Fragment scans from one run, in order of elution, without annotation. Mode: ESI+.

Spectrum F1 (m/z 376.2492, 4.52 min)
376.250 100
292.185 36
302.171 30
293.171 17
209.103 16
275.157 10
218.105 8
303.174 6
208.119 6
125.033 4
358.238 4
294.175 3
210.108 3
219.095 2
126.018 2

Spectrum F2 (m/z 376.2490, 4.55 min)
376.249 100
292.185 30
302.171 28
209.102 19
293.173 15
275.158 11
218.105 7
303.176 6
208.120 5
125.032 4
358.237 3
126.016 3
210.100 2
294.172 2
191.091 2
219.087 2
274.170 1
276.158 1

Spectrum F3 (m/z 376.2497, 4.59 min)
376.249 100
292.183 40
302.171 34
209.102 23
293.170 22
275.157 8
208.118 8
218.102 8
126.017 5
294.173 5
303.176 4
191.088 3
210.087 3
125.032 3
292.968 3
358.236 3
110.031 2
343.213 2

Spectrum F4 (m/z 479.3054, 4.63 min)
277.199 100
121.061 35
135.078 35
378.250 34
278.201 31
360.239 20
259.186 19
107.044 18
350.259 17
149.098 16
379.261 12
341.148 12
102.012 12
276.210 11
241.174 10
137.059 9
147.083 8
83.038 7

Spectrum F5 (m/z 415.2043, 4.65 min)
119.047 100
135.046 21
292.970 10
120.052 8
107.044 8
274.960 4

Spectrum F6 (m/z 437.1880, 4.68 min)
437.187 100
110.028 10
121.060 5
331.198 4
180.956 4
435.267 3
198.962 3

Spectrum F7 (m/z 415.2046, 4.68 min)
119.046 100
110.031 13
135.044 11
107.044 10
152.976 8
91.009 6
190.939 6
104.990 6
199.944 5
276.931 5
214.999 5
211.071 5
83.003 5

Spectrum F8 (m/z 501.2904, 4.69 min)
501.289 100
338.089 6
129.063 5
137.059 5
181.056 5
317.158 5
235.104 5
268.124 5
154.943 5

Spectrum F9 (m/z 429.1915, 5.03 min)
369.183 100
325.192 27
351.173 26
343.204 22
370.186 13
344.204 9
352.178 8
387.189 8
273.118 6
388.195 6
259.063 6
371.185 5
110.030 5
95.040 4

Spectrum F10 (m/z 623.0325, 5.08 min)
623.032 100
540.003 83
477.983 32
558.014 27
475.988 18
393.962 15
413.969 11
455.984 11
415.965 10
331.939 9
541.003 9
351.948 7
457.979 5
559.018 5
353.943 4
289.924 4
291.920 4
290.911 3

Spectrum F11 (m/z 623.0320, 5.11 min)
623.033 100
540.003 88
477.984 34
558.015 33
475.986 20
393.961 18
455.979 17
415.965 14
413.969 13
541.006 11
351.948 10
331.939 7
457.971 7
287.931 5
289.928 5
333.935 4
353.943 4
559.016 4

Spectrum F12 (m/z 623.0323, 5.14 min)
623.032 100
540.003 83
558.014 30
477.984 29
455.981 20
475.989 17
393.963 16
413.970 13
541.006 11
415.964 11
331.940 7
351.947 6
457.972 4
478.983 4
289.924 4
287.926 4
291.924 4

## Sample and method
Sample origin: Xenorhabdus hominickii
MS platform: impact HD
Run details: strain: DSM 17903; extract: methanol; medium: DSMZ medium 1; setting: growth temperature 28 C
Study: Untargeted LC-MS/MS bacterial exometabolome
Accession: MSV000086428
